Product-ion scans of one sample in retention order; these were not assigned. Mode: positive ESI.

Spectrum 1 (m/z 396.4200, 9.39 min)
(109.0611 | 7)
(125.1325 | 6)
(200.2068 | 6)
(203.1807 | 5)
(300.1668 | 5)
(351.1784 | 5)
(354.1817 | 4)
(394.2021 | 5)
(394.2345 | 4)
(396.4231 | 100)

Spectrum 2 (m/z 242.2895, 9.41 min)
(85.1001 | 17)
(190.0934 | 7)
(242.2862 | 100)

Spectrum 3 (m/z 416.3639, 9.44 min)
(97.1012 | 7)
(130.0710 | 6)
(131.0838 | 6)
(150.0719 | 20)
(151.0755 | 86)
(152.0847 | 23)
(159.0814 | 5)
(177.0885 | 8)
(189.0994 | 6)
(191.1074 | 26)
(205.1235 | 6)
(231.1316 | 6)
(245.1957 | 6)
(280.1189 | 7)
(338.3364 | 6)
(344.3195 | 5)
(373.1953 | 9)
(416.3653 | 100)

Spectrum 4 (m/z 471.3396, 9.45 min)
(104.9925 | 10)
(145.0468 | 2)
(162.9964 | 2)
(170.0887 | 2)
(175.0773 | 3)
(203.0887 | 3)
(214.2390 | 3)
(229.1945 | 4)
(348.2532 | 3)
(354.9083 | 3)
(411.3195 | 3)
(423.4028 | 4)
(431.8907 | 3)
(457.3402 | 4)
(468.0490 | 2)
(469.1718 | 3)
(469.2074 | 4)
(471.3367 | 100)

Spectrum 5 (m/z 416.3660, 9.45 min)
(111.0648 | 9)
(119.0839 | 16)
(147.0808 | 6)
(149.1338 | 8)
(151.0751 | 100)
(162.9940 | 8)
(173.1308 | 7)
(177.0920 | 8)
(178.1005 | 8)
(191.0981 | 14)
(205.1212 | 11)
(219.1411 | 10)
(284.1284 | 6)
(327.1895 | 7)
(360.3037 | 7)
(413.3221 | 7)
(414.3504 | 9)
(416.3696 | 66)

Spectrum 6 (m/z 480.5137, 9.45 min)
(80.9733 | 4)
(98.9867 | 3)
(124.9319 | 4)
(228.2321 | 7)
(233.1647 | 3)
(256.2643 | 8)
(266.0890 | 5)
(311.1292 | 3)
(325.3222 | 4)
(345.3550 | 3)
(363.8227 | 5)
(431.3562 | 8)
(478.0723 | 3)
(478.5273 | 3)
(480.5167 | 100)

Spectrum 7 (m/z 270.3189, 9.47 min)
(85.1016 | 9)
(113.0716 | 7)
(145.0782 | 4)
(161.1050 | 3)
(243.1572 | 6)
(268.2974 | 4)
(270.3164 | 100)

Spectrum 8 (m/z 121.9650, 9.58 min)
(121.0606 | 27)
(121.9705 | 24)
(122.0718 | 100)
(122.0982 | 36)

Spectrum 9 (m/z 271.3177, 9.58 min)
(101.0702 | 45)
(127.1471 | 39)
(213.0975 | 50)
(214.0423 | 57)
(231.1203 | 77)
(232.1553 | 100)
(237.1761 | 38)
(254.2479 | 48)
(268.8991 | 30)
(271.3173 | 91)

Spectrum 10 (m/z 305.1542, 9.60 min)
(92.0582 | 8)
(92.9809 | 7)
(93.0620 | 8)
(152.0033 | 7)
(190.0211 | 5)
(212.2344 | 15)
(258.0076 | 7)
(303.1398 | 20)
(303.1977 | 6)
(305.1581 | 100)

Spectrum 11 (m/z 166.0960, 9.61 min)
(83.0586 | 3)
(84.0623 | 3)
(120.0821 | 2)
(122.0747 | 3)
(124.0867 | 72)
(125.0747 | 3)
(125.0893 | 3)
(147.0886 | 3)
(148.0901 | 3)
(166.0982 | 100)

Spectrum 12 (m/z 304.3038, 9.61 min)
(87.9782 | 80)
(91.0571 | 83)
(104.0067 | 63)
(124.0808 | 54)
(141.0489 | 100)
(176.1569 | 63)
(190.0251 | 71)
(203.0841 | 83)
(219.0841 | 49)
(285.2396 | 63)

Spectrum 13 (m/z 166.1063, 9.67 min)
(83.0606 | 11)
(84.0362 | 5)
(110.0397 | 5)
(123.0920 | 3)
(124.0867 | 100)
(125.0719 | 7)
(125.0918 | 3)
(138.1022 | 3)
(148.0580 | 3)
(148.0855 | 4)
(150.0983 | 4)

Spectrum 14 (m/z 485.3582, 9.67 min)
(119.0077 | 10)
(227.1999 | 5)
(228.2423 | 5)
(243.9376 | 4)
(248.2201 | 6)
(265.2473 | 5)
(276.0714 | 7)
(343.1701 | 5)
(370.3412 | 5)
(411.3335 | 7)
(425.3537 | 5)
(429.3275 | 5)
(442.9986 | 4)
(447.0164 | 5)
(482.3622 | 5)
(483.2802 | 5)
(485.3565 | 100)

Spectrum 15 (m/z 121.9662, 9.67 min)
(81.0440 | 63)
(82.0687 | 54)
(121.9656 | 100)

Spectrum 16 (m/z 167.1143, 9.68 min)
(124.0861 | 100)
(125.0801 | 17)
(126.0459 | 4)
(126.0642 | 4)
(139.0955 | 4)
(148.0866 | 3)
(149.0863 | 6)
(150.0673 | 3)

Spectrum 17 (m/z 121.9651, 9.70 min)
(78.0844 | 89)
(103.9577 | 64)
(106.0803 | 66)
(121.9684 | 100)

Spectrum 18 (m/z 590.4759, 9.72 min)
(90.9782 | 7)
(104.0052 | 6)
(121.0614 | 5)
(198.1625 | 7)
(237.0318 | 5)
(268.1413 | 8)
(289.1799 | 6)
(299.0046 | 7)
(312.2936 | 5)
(327.3373 | 6)
(352.2955 | 6)
(511.5377 | 8)
(529.4275 | 6)
(532.4812 | 6)
(587.4123 | 11)
(587.5436 | 23)
(588.4060 | 5)
(590.4806 | 100)

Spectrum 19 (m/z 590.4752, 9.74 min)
(87.9744 | 9)
(117.0899 | 6)
(175.1291 | 11)
(223.0648 | 6)
(226.8803 | 9)
(258.8779 | 9)
(311.3037 | 6)
(363.1925 | 6)
(379.0272 | 8)
(444.4122 | 9)
(464.2326 | 7)
(473.2733 | 7)
(525.4940 | 7)
(575.3861 | 11)
(587.5499 | 32)
(588.3793 | 11)
(588.5505 | 38)
(590.4693 | 100)

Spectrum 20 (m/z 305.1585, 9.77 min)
(91.0337 | 4)
(91.0537 | 7)
(124.0873 | 4)
(139.0467 | 4)
(158.9565 | 3)
(212.2398 | 3)
(227.1496 | 3)
(233.1518 | 3)
(272.2331 | 3)
(302.8026 | 3)
(305.1597 | 100)

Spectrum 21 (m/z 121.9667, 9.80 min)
(82.0559 | 38)
(121.9662 | 100)

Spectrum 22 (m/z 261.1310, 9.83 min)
(107.0586 | 3)
(162.1271 | 5)
(176.0800 | 4)
(205.1216 | 5)
(219.1536 | 4)
(259.1324 | 6)
(261.1309 | 100)

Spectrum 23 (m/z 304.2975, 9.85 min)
(82.9437 | 16)
(91.0533 | 88)
(155.9615 | 17)
(158.9692 | 26)
(159.0448 | 17)
(163.0499 | 30)
(167.0934 | 26)
(168.0398 | 30)
(169.0322 | 19)
(174.1021 | 18)
(212.2414 | 100)
(259.2206 | 21)

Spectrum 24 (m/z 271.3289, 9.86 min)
(85.1019 | 32)
(109.1049 | 36)
(161.1080 | 43)
(190.0971 | 45)
(198.0200 | 34)
(199.1115 | 50)
(230.1166 | 57)
(231.1297 | 100)
(232.1003 | 36)

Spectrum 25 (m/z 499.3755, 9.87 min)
(120.0909 | 9)
(133.0227 | 25)
(147.0153 | 11)
(162.9973 | 7)
(175.0322 | 8)
(175.1296 | 7)
(276.0421 | 11)
(327.1588 | 9)
(367.1490 | 7)
(377.1965 | 17)
(399.2304 | 8)
(432.9878 | 12)
(457.3463 | 12)
(476.4056 | 10)
(496.3096 | 11)
(497.2220 | 10)
(497.3386 | 8)
(499.3719 | 100)

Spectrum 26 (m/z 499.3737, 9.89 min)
(103.0352 | 4)
(133.0233 | 25)
(167.1484 | 3)
(196.1336 | 3)
(203.1295 | 3)
(246.1713 | 4)
(348.1794 | 3)
(353.2618 | 3)
(411.3158 | 6)
(432.3595 | 3)
(437.2574 | 4)
(457.3376 | 6)
(478.9221 | 4)
(479.2399 | 3)
(496.3141 | 4)
(496.5781 | 5)
(496.8484 | 4)
(499.3754 | 100)

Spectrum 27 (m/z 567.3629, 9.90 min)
(104.9847 | 9)
(133.0231 | 29)
(163.1948 | 10)
(265.2628 | 7)
(307.1938 | 7)
(310.3105 | 12)
(311.2966 | 7)
(333.0098 | 7)
(347.0383 | 9)
(414.0125 | 8)
(499.3716 | 100)
(500.3744 | 14)
(501.3761 | 9)
(504.3319 | 8)
(526.9758 | 8)
(563.2771 | 8)
(564.6612 | 8)
(567.3582 | 37)

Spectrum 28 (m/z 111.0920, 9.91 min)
(110.0699 | 12)
(111.0477 | 5)
(111.0919 | 100)

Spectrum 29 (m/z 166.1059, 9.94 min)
(83.0550 | 6)
(85.0376 | 4)
(108.0569 | 3)
(123.0769 | 4)
(124.0859 | 100)
(125.0848 | 11)
(148.0827 | 3)
(149.0774 | 7)
(150.0638 | 3)

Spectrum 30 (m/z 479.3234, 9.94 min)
(124.9373 | 5)
(133.0860 | 5)
(207.0710 | 5)
(226.0392 | 6)
(240.9676 | 6)
(243.9434 | 9)
(279.1132 | 7)
(283.1445 | 6)
(293.0909 | 9)
(312.1244 | 6)
(314.0565 | 6)
(373.2322 | 8)
(409.9937 | 6)
(431.3648 | 8)
(432.3572 | 6)
(477.3056 | 8)
(477.4237 | 6)
(479.3246 | 100)

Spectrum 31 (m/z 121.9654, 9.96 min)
(121.0703 | 19)
(121.9660 | 50)
(122.0687 | 36)
(122.0971 | 100)

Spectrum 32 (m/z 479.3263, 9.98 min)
(89.0609 | 3)
(98.9823 | 10)
(124.9417 | 8)
(142.9487 | 3)
(159.1139 | 4)
(168.0396 | 3)
(189.1168 | 5)
(208.9150 | 3)
(218.9182 | 3)
(240.9649 | 5)
(300.1983 | 3)
(345.2026 | 6)
(381.3109 | 4)
(395.2040 | 4)
(456.9565 | 3)
(476.3048 | 3)
(477.2784 | 3)
(479.3247 | 100)

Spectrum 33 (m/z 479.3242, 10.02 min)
(83.0082 | 6)
(98.9844 | 15)
(122.8538 | 10)
(133.0838 | 8)
(217.1990 | 7)
(227.2024 | 6)
(242.9235 | 7)
(253.1062 | 7)
(282.2792 | 6)
(284.2618 | 6)
(311.1374 | 17)
(411.2105 | 6)
(412.3210 | 8)
(437.1611 | 7)
(476.2803 | 7)
(479.3222 | 100)

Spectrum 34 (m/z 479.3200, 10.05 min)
(89.0560 | 8)
(90.9731 | 6)
(98.9904 | 7)
(99.0801 | 6)
(113.1363 | 6)
(116.9944 | 6)
(124.9366 | 9)
(168.0376 | 5)
(187.0309 | 7)
(209.1218 | 7)
(310.3836 | 10)
(311.1378 | 9)
(402.9206 | 6)
(408.0559 | 5)
(413.1403 | 6)
(435.3556 | 5)
(436.9768 | 5)
(479.3228 | 100)

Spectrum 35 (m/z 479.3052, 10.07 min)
(98.9834 | 80)
(106.9496 | 40)
(169.0410 | 45)
(247.0947 | 38)
(268.1754 | 38)
(298.9565 | 45)
(307.1243 | 35)
(310.9678 | 62)
(335.2130 | 53)
(341.2132 | 100)
(345.0194 | 65)
(351.1419 | 36)
(357.3251 | 31)
(411.1396 | 38)
(435.3630 | 51)
(436.3722 | 69)
(449.3880 | 40)
(477.2287 | 40)

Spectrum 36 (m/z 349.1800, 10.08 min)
(187.0343 | 12)
(233.0138 | 6)
(268.0586 | 6)
(280.9931 | 16)
(310.7219 | 5)
(311.7542 | 5)
(347.0287 | 8)
(347.1542 | 6)
(347.2468 | 8)
(349.1831 | 100)

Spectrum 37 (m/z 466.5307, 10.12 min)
(92.9808 | 6)
(120.0856 | 4)
(158.9623 | 5)
(162.9958 | 8)
(239.0574 | 5)
(326.3046 | 4)
(397.2386 | 3)
(399.0715 | 5)
(421.3590 | 6)
(426.9908 | 6)
(427.3165 | 5)
(438.2548 | 4)
(463.4664 | 3)
(464.3073 | 4)
(464.5159 | 6)
(466.5348 | 100)

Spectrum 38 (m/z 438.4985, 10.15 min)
(90.9754 | 8)
(98.9844 | 15)
(135.0004 | 8)
(155.9703 | 4)
(188.0358 | 3)
(190.0151 | 3)
(211.0390 | 6)
(227.1906 | 5)
(233.0219 | 6)
(243.0889 | 4)
(372.2600 | 3)
(373.0610 | 3)
(378.9688 | 2)
(395.0024 | 4)
(407.1892 | 3)
(436.2090 | 4)
(436.4822 | 3)
(438.5048 | 100)

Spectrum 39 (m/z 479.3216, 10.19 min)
(98.9837 | 3)
(124.9387 | 5)
(190.0196 | 2)
(212.2354 | 3)
(216.9243 | 4)
(226.9509 | 6)
(252.1162 | 4)
(353.1031 | 4)
(390.1918 | 4)
(423.2499 | 4)
(431.3503 | 3)
(439.3190 | 4)
(475.3698 | 3)
(477.2418 | 3)
(479.3250 | 100)

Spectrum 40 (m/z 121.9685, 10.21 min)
(107.9605 | 21)
(121.9670 | 100)

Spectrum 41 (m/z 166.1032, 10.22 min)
(81.0402 | 3)
(82.0646 | 3)
(83.0605 | 10)
(104.8837 | 4)
(108.0039 | 2)
(108.0839 | 3)
(123.0771 | 3)
(123.0925 | 4)
(124.0870 | 100)
(125.0791 | 11)
(148.0852 | 7)
(149.0721 | 4)
(151.0093 | 3)

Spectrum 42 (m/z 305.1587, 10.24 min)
(90.9753 | 24)
(91.0514 | 34)
(116.0516 | 32)
(152.0063 | 28)
(157.8518 | 19)
(158.9603 | 19)
(168.0320 | 25)
(170.0304 | 48)
(190.0183 | 55)
(212.2386 | 89)
(215.0008 | 23)
(237.0037 | 24)
(257.9989 | 18)
(303.1391 | 100)
(303.1964 | 23)

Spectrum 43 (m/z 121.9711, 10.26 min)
(82.0664 | 100)

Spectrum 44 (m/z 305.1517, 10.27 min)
(87.9799 | 26)
(91.0529 | 100)
(103.9920 | 29)
(113.0582 | 25)
(151.0146 | 35)
(154.9723 | 24)
(155.9516 | 26)
(168.0341 | 69)
(171.0218 | 27)
(190.0190 | 65)
(212.2365 | 83)
(213.2453 | 34)
(218.9201 | 22)
(303.1078 | 29)
(303.1808 | 21)

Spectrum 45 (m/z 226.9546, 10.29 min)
(80.9493 | 6)
(90.9757 | 100)
(128.1448 | 7)
(158.9635 | 20)
(170.0241 | 4)
(175.1467 | 7)
(184.2032 | 5)
(185.2126 | 12)
(201.1128 | 6)

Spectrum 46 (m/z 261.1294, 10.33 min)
(90.9745 | 15)
(126.0255 | 5)
(138.9922 | 4)
(164.1092 | 5)
(203.1581 | 6)
(218.1745 | 5)
(219.1821 | 6)
(257.3221 | 6)
(259.1165 | 6)
(259.2804 | 5)
(261.1297 | 100)

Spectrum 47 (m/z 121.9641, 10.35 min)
(121.0628 | 13)
(121.9638 | 100)
(122.0977 | 62)

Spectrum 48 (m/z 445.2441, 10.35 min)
(87.9757 | 6)
(90.9788 | 6)
(104.0051 | 8)
(162.9901 | 6)
(188.9052 | 10)
(232.1183 | 6)
(234.9810 | 10)
(275.9960 | 6)
(277.1418 | 7)
(331.9441 | 10)
(379.0888 | 8)
(391.1552 | 10)
(429.3314 | 8)
(442.3916 | 6)
(442.9715 | 6)
(443.2051 | 7)
(443.3055 | 45)
(445.2399 | 100)

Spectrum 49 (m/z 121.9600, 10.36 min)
(80.0469 | 100)

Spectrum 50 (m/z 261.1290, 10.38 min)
(158.9615 | 8)
(190.0913 | 6)
(244.1212 | 6)
(245.1562 | 8)
(261.1322 | 100)

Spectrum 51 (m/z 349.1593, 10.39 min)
(95.0858 | 80)
(150.0695 | 56)
(155.0607 | 56)
(205.0707 | 74)
(268.9997 | 31)
(281.1086 | 43)
(286.9373 | 35)
(306.1985 | 30)
(347.1301 | 37)
(347.1754 | 100)
(347.2991 | 33)

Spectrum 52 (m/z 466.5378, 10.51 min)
(120.9744 | 4)
(133.0876 | 5)
(135.1151 | 4)
(224.0597 | 5)
(226.9491 | 3)
(233.0256 | 4)
(239.1407 | 3)
(242.2601 | 4)
(299.1303 | 3)
(306.1653 | 3)
(323.9934 | 3)
(382.9779 | 4)
(388.1133 | 3)
(398.9789 | 4)
(405.2566 | 5)
(407.2054 | 6)
(463.2835 | 3)
(466.5323 | 100)

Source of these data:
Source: Homo sapiens
Acquired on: maXis impact HD
Preparation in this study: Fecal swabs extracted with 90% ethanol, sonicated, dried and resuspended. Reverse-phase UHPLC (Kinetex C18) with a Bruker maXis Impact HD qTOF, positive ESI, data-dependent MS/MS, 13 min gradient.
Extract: 90% ethanol-water
Material: stool (fecal swab)
Method: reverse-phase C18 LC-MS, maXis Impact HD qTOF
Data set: American Gut Phase 1 - Metabolomics
Tags: human, stool, fecal, metabolome
MassIVE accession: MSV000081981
